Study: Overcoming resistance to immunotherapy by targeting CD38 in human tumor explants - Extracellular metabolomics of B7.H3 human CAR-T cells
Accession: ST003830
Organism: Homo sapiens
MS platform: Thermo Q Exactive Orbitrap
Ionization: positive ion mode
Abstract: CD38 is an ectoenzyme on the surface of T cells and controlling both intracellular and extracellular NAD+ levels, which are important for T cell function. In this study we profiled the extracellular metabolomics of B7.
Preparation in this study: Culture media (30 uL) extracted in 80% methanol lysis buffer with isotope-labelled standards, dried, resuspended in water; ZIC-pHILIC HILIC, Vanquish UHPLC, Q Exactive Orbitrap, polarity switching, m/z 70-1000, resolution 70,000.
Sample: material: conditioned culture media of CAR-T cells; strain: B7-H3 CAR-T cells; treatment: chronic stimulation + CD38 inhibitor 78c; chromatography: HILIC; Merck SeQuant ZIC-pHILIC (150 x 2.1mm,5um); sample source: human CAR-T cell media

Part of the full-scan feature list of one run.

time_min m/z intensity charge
7.12 192.074 1.4e6 -
7.12 160.097 1.1e6 -
7.12 170.083 1.0e6 -
7.12 259.092 9.9e5 -
7.12 144.066 9.0e5 -
7.12 231.111 8.4e5 -
7.12 169.058 7.1e5 -
7.12 162.076 6.9e5 -
7.12 289.089 6.7e5 -
7.12 253.067 6.4e5 -
7.12 353.119 6.3e5 -
7.12 347.091 6.0e5 -
7.12 198.077 5.8e5 -
7.12 187.071 5.3e5 -
7.12 220.082 5.2e5 -
7.12 126.055 4.7e5 -
7.12 161.092 4.5e5 -
7.12 272.135 4.5e5 -
7.12 274.140 4.5e5 -
7.12 172.100 4.4e5 -
7.12 145.097 4.2e5 -
7.12 286.033 4.0e5 -
7.12 258.108 4.0e5 -
7.12 284.134 3.9e5 -
7.12 180.066 3.7e5 -
7.12 278.075 3.7e5 -
7.12 192.087 3.6e5 -
7.12 355.055 3.6e5 -
7.12 273.072 3.5e5 -
7.12 172.024 3.3e5 -
7.13 257.077 2.9e6 1
7.13 201.087 2.6e6 -
7.13 295.129 1.5e6 -
7.13 109.040 1.2e6 -
7.13 136.043 7.7e5 -
7.13 194.048 7.6e5 -
7.13 184.072 7.1e5 -
7.13 344.134 6.3e5 -
7.13 317.098 5.5e5 -
7.13 284.113 4.7e5 -
7.13 174.076 4.5e5 -
7.13 170.035 4.3e5 -
7.13 188.092 3.6e5 -
7.15 129.066 1.5e6 -
7.15 109.076 1.3e6 -
7.15 395.097 1.3e6 -
7.15 147.077 1.1e6 -
7.15 216.098 5.6e5 -
7.15 212.103 5.3e5 -
7.15 213.033 5.0e5 -
7.15 174.087 4.3e5 -
7.15 96.068 4.0e5 -
7.15 110.071 3.9e5 -
7.15 214.071 3.8e5 -
7.15 276.071 3.6e5 -
7.15 200.056 3.3e5 -
7.17 171.090 2.9e6 -
7.17 96.081 2.3e6 -
7.17 159.113 2.1e6 -
7.17 180.069 1.9e6 -
7.17 123.097 7.8e5 -
7.17 154.050 6.9e5 -
7.17 227.114 6.1e5 -
7.17 397.093 4.0e5 -
7.17 125.084 3.7e5 -
7.19 163.042 1.9e6 -
7.19 283.117 9.0e5 -
7.19 126.103 8.4e5 -
7.19 215.103 6.5e5 -
7.19 224.039 6.3e5 -
7.19 402.212 6.0e5 -
7.19 194.067 4.2e5 -
7.19 112.039 3.2e5 -
7.19 205.082 3.2e5 -
7.21 84.044 1.9e6 -
7.21 170.117 1.6e6 -
7.21 118.120 1.5e6 -
7.21 232.118 9.8e5 -
7.21 267.123 9.2e5 1
7.21 80.050 7.1e5 -
7.21 118.094 5.9e5 -
7.21 151.050 5.6e5 -
7.21 392.288 4.6e5 -
7.21 100.076 4.2e5 -
7.21 170.032 3.9e5 -
7.23 199.072 1.9e6 -
7.23 118.052 1.3e6 -
7.23 118.093 1.1e6 -
7.23 181.061 7.3e5 -
7.23 356.218 5.8e5 -
7.23 72.083 5.7e5 -
7.23 118.071 5.6e5 -
7.23 214.119 5.4e5 -
7.23 73.078 5.0e5 -
7.23 169.061 4.3e5 -
7.23 310.113 4.2e5 -
7.23 304.120 3.8e5 -
7.23 400.196 3.5e5 -
7.23 321.056 3.2e5 -
7.25 300.105 1.5e6 -
